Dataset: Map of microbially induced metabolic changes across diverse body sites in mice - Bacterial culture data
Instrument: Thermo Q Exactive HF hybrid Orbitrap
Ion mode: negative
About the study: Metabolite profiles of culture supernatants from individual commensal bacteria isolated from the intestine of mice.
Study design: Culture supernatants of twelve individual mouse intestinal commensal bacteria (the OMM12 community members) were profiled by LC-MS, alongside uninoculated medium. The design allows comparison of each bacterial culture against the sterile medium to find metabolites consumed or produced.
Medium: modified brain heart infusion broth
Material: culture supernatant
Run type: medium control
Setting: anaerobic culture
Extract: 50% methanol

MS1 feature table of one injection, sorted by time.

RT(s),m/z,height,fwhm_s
2,100.914,1.2e4,4
5,100.926,1.2e4,3
6,490.082,2.1e4,24
10,100.926,1.8e4,3
13,83.025,5.4e4,24
13,100.926,1.8e4,5
18,100.926,1.9e4,11
22,100.952,1.6e4,7
26,100.914,1.7e4,8
29,100.914,2.6e4,17
29,239.058,6.0e4,2
29,459.259,2.1e4,2
30,239.128,3.4e4,2
31,297.732,4.3e4,31
31,295.734,3.3e4,32
31,355.156,1.4e4,3
32,100.926,1.2e4,3
32,215.001,1.1e4,23
33,167.836,5.1e4,3
33,169.833,5.0e4,3
33,194.045,4.5e4,2
33,180.066,3.9e4,3
33,286.128,3.7e4,2
33,163.897,3.5e4,9
33,313.237,3.2e4,2
33,134.864,3.1e4,5
33,311.221,2.9e4,2
33,123.008,2.7e4,2
33,242.037,2.6e4,4
33,115.944,2.4e4,6
33,169.834,2.0e4,3
33,134.865,1.9e4,7
33,113.024,1.8e4,2
33,171.831,1.8e4,3
33,137.024,1.5e4,3
33,329.232,1.3e4,4
33,171.830,1.2e4,3
33,299.025,1.1e4,3
33,136.862,1.1e4,6
34,131.071,6.3e4,4
34,138.019,5.6e4,4
34,201.956,5.6e4,4
34,500.782,4.9e4,4
34,330.103,4.5e4,5
34,129.936,2.6e4,9
34,212.936,2.6e4,4
34,164.071,2.1e4,5
34,202.907,1.7e4,12
34,106.041,1.6e4,6
34,502.777,1.4e4,4
35,157.011,8.4e4,4
35,100.926,8.3e4,5
35,128.959,8.0e4,5
35,235.925,5.9e4,4
35,194.923,5.6e4,3
35,90.933,5.2e4,3
35,148.918,4.8e4,3
35,102.948,4.6e4,4
35,200.092,4.2e4,3
35,188.948,3.6e4,5
35,101.941,3.6e4,5
35,97.931,3.5e4,5
35,189.920,3.5e4,5
35,145.931,3.4e4,4
35,139.944,3.2e4,4
35,243.967,3.1e4,3
35,87.008,3.0e4,6
35,84.990,2.9e4,4
35,158.081,2.8e4,6
35,543.779,2.6e4,4
35,184.934,2.6e4,4
35,180.899,2.4e4,4
35,498.781,2.1e4,4
35,133.014,2.1e4,4
35,116.035,2.0e4,5
35,136.051,2.0e4,10
35,101.924,1.9e4,5
35,260.915,1.9e4,3
35,188.932,1.9e4,4
35,83.930,1.9e4,5
35,117.019,1.8e4,6
35,258.914,1.7e4,4
35,185.949,1.7e4,2
35,144.942,1.6e4,4
35,299.917,1.6e4,4
35,136.894,1.5e4,4
35,270.941,1.4e4,5
35,136.909,1.4e4,4
35,180.972,1.4e4,4
35,144.066,1.4e4,6
35,225.896,1.3e4,5
35,181.939,1.3e4,5
35,172.946,1.1e4,7
35,104.953,1.1e4,5
35,142.050,1.1e4,5
35,244.849,5.5e4,5
35,102.956,3.9e4,5
35,111.019,2.5e4,5
35,125.873,2.4e4,7
35,215.867,2.0e4,7
35,254.878,1.5e4,5
35,217.864,1.3e4,8
35,129.055,1.1e4,7
36,201.801,8.0e4,10
36,205.839,7.7e4,6
36,207.836,7.3e4,7
36,246.846,5.7e4,5
36,213.888,3.3e4,10
36,215.885,2.2e4,10
36,209.833,2.2e4,6
36,248.843,1.5e4,6
36,127.870,1.4e4,6
36,218.816,1.2e4,7
37,269.836,1.6e4,6
37,271.833,1.5e4,7
37,220.813,1.3e4,5
37,196.810,1.1e4,11
38,297.732,6.8e4,5
38,295.734,5.9e4,5
38,146.927,1.5e4,3
38,291.784,2.6e4,5
38,141.001,2.3e4,7
38,293.781,2.3e4,5
38,156.012,1.9e4,5
39,167.836,3.0e4,7
39,230.868,2.1e4,8
39,131.944,1.9e4,8
39,298.855,1.6e4,4
40,180.102,8.7e4,2
40,166.050,6.7e4,5
40,123.008,5.6e4,3
40,169.833,3.1e4,7
40,431.182,3.0e4,3
40,159.011,2.2e4,2
40,159.102,1.6e4,2
41,150.055,1.1e5,4
41,141.019,8.2e4,3
41,131.071,3.4e4,4
41,228.123,3.1e4,2
41,156.102,2.1e4,3
41,208.097,1.3e4,4
41,112.040,1.2e4,3
42,128.035,1.1e5,4
42,200.092,7.6e4,3
42,152.035,7.2e4,4
42,195.113,5.5e4,5
42,157.011,5.4e4,3
42,135.894,5.3e4,5
42,84.009,4.6e4,3
42,192.928,3.5e4,2
42,139.944,3.4e4,3
42,146.923,3.4e4,4
42,102.956,2.9e4,3
42,115.943,2.7e4,12
42,132.900,2.4e4,6
42,200.128,2.4e4,3
42,184.934,2.3e4,3
42,84.990,2.3e4,3
42,188.949,2.1e4,3
42,88.988,1.9e4,3
42,115.897,1.6e4,10
42,133.014,1.5e4,4
42,73.970,1.4e4,4
42,182.988,7.5e4,4
42,187.097,6.6e4,3
42,313.835,5.7e4,8
42,193.815,4.6e4,10
42,110.035,4.4e4,4
42,100.952,4.1e4,4
42,229.097,3.3e4,3
42,213.069,3.3e4,2
42,146.927,3.2e4,4
42,145.050,2.8e4,3
42,160.841,2.7e4,10
42,310.840,2.7e4,8
42,162.838,2.4e4,10
42,170.045,2.2e4,2
42,128.928,2.2e4,5
42,228.993,1.8e4,4
42,191.019,1.7e4,4
42,212.910,1.7e4,4
42,233.048,1.2e4,3
42,120.056,1.1e4,2
42,202.881,1.1e4,4
42,192.066,1.1e4,3
43,109.999,1.0e5,4
43,107.956,5.8e4,4
43,153.868,5.5e4,10
43,100.952,4.2e4,4
43,329.232,3.8e4,4
43,155.865,3.6e4,10
43,253.793,3.6e4,4
43,139.001,2.7e4,4
43,115.944,2.6e4,7
43,255.790,2.5e4,4
43,228.065,1.9e4,2
43,144.955,1.8e4,7
43,119.907,1.8e4,4
43,290.852,1.7e4,4
43,353.717,1.7e4,2
43,269.787,1.5e4,3
43,261.774,1.3e4,8
43,336.741,1.3e4,2
43,255.821,1.2e4,3
43,228.853,1.2e4,5
43,307.760,1.2e4,4
43,257.818,1.2e4,4
43,305.763,1.1e4,4
44,235.819,9.4e4,4
44,198.863,9.0e4,4
44,194.905,6.7e4,4
44,273.901,6.0e4,4
44,245.848,5.8e4,4
44,199.850,4.9e4,13
44,202.856,4.6e4,4
44,232.824,4.1e4,4
44,100.914,4.1e4,4
44,205.914,3.9e4,3
44,334.743,3.4e4,3
44,193.929,3.1e4,2
44,242.853,3.0e4,4
44,121.004,3.0e4,4
44,115.897,2.5e4,4
44,307.879,2.4e4,4
44,141.923,1.9e4,4
44,100.926,1.8e4,2
44,300.783,1.8e4,4
44,144.891,1.7e4,4
44,219.832,1.6e4,5
44,218.816,1.5e4,4
44,293.781,1.4e4,3
44,335.744,1.3e4,3
44,220.813,1.3e4,4
44,291.784,1.2e4,3
44,383.705,1.0e4,5
44,187.941,8.3e4,8
44,94.004,7.9e4,7
44,399.699,4.1e4,5
44,303.988,3.8e4,3
44,232.931,3.8e4,8
44,100.945,3.4e4,3
44,176.874,2.5e4,5
44,229.936,1.5e4,9
45,157.900,9.8e4,5
45,114.934,9.0e4,7
45,118.926,4.6e4,7
45,416.702,3.4e4,4
45,400.700,1.9e4,5
45,140.931,1.6e4,4
45,180.890,1.6e4,4
45,169.904,1.2e4,3
45,249.806,1.1e4,2
46,226.829,4.4e4,5
46,186.924,2.1e4,4
46,232.934,1.3e4,8
47,316.777,5.4e4,5
47,317.777,2.0e4,5
47,183.897,1.0e5,3
47,275.832,8.8e4,4
47,154.980,4.4e4,4
47,185.895,4.2e4,3
47,277.830,3.8e4,4
47,137.904,3.5e4,3
47,206.903,3.3e4,3
47,217.853,3.3e4,6
47,185.894,2.9e4,4
47,234.927,2.1e4,4
47,299.775,1.9e4,7
47,139.903,1.7e4,3
47,57.975,1.6e4,7
47,208.901,1.6e4,3
47,160.911,1.6e4,3
47,187.892,1.5e4,3
47,214.858,1.3e4,6
47,235.895,1.2e4,5
47,273.977,1.2e4,4
47,231.088,1.2e4,6
47,252.878,1.1e4,3
48,155.873,1.1e5,5
48,244.003,9.8e4,3
48,224.802,8.1e4,5
48,178.880,7.5e4,3
48,61.988,7.1e4,7
48,318.736,6.7e4,10
48,249.807,5.8e4,3
48,157.871,4.6e4,4
48,121.913,3.6e4,3
48,151.947,3.3e4,4
48,157.870,3.2e4,5
48,215.001,3.1e4,4
48,180.878,3.0e4,4
48,226.801,2.9e4,4
48,190.842,2.3e4,3
48,294.829,2.0e4,7
48,93.009,1.8e4,6
48,226.799,1.7e4,5
48,161.913,1.7e4,4
48,231.032,1.7e4,3
48,344.813,1.4e4,3
48,174.925,1.2e4,8
48,275.884,1.2e4,3
48,245.003,1.2e4,3
48,277.019,1.1e4,3
48,253.016,1.0e4,3
49,108.935,7.3e4,5
49,138.019,6.2e4,3
49,217.016,4.1e4,3
49,110.933,3.6e4,5
49,152.925,1.9e4,4
49,234.831,1.9e4,3
49,98.906,1.3e4,5
49,137.966,1.1e4,5
49,64.945,1.1e4,4
50,106.041,2.1e4,4
50,160.918,1.5e4,4
50,178.050,1.5e4,5
50,293.175,1.1e4,3
50,100.926,6.0e4,3
50,189.920,5.9e4,3
50,131.071,5.5e4,2
50,127.039,5.2e4,3
50,454.983,4.8e4,2
50,158.045,3.3e4,2
50,101.941,3.0e4,8
50,187.097,2.9e4,3
50,97.931,2.5e4,11
50,100.914,1.8e4,8
50,118.924,1.8e4,11
50,145.931,1.7e4,8
50,83.930,1.5e4,11
51,145.050,8.4e4,4
51,125.024,7.4e4,3
51,117.055,5.7e4,3
51,138.055,5.1e4,3
51,214.107,3.2e4,2
51,171.011,3.2e4,2
51,124.040,2.5e4,3
51,198.058,2.3e4,2
51,235.925,1.8e4,10
51,136.051,1.8e4,5
51,173.081,1.7e4,5
51,225.112,1.4e4,7
51,184.934,1.2e4,10
52,313.835,5.2e4,11
52,329.232,4.3e4,9
52,110.024,4.0e4,5
52,115.897,2.3e4,8
52,310.840,2.2e4,11
53,122.024,3.9e4,3
53,162.055,2.9e4,7
53,140.035,6.0e4,6
53,146.927,2.2e4,8
53,110.035,2.0e4,11
53,184.061,1.8e4,5
53,289.972,1.7e4,4
53,241.028,1.1e4,5
54,187.097,3.1e4,4
54,214.086,2.3e4,5
54,153.030,1.6e4,4
55,161.045,9.8e4,4
55,260.969,9.4e4,3
55,109.029,7.9e4,3
55,153.019,3.5e4,3
55,330.103,1.9e4,18
55,245.006,1.6e4,3
55,305.967,1.4e4,3
55,321.885,1.1e4,3
55,323.882,1.1e4,3
56,183.933,1.1e5,6
56,146.938,9.2e4,11
56,128.035,6.8e4,6
56,171.027,4.4e4,3
56,202.964,4.2e4,4
56,128.959,4.1e4,11
56,268.079,2.7e4,3
56,157.967,2.5e4,3
56,185.962,2.5e4,6
56,300.016,2.2e4,3
56,195.811,2.0e4,8
56,139.944,1.5e4,6
56,246.846,1.3e4,9
56,244.849,1.3e4,8
56,362.930,1.2e4,3
56,157.930,1.1e4,3
56,243.967,1.1e4,7
56,201.801,3.5e4,9
56,84.009,3.0e4,5
56,197.045,2.9e4,4
56,100.952,2.5e4,8
56,115.944,2.0e4,8
56,309.144,1.9e4,6
56,87.008,1.9e4,16
57,200.128,7.8e4,4
57,163.039,5.9e4,6
57,131.034,5.6e4,4
57,297.732,3.8e4,6
57,137.035,3.4e4,13
57,295.735,2.9e4,9
57,318.206,2.2e4,5
57,172.079,1.3e4,5
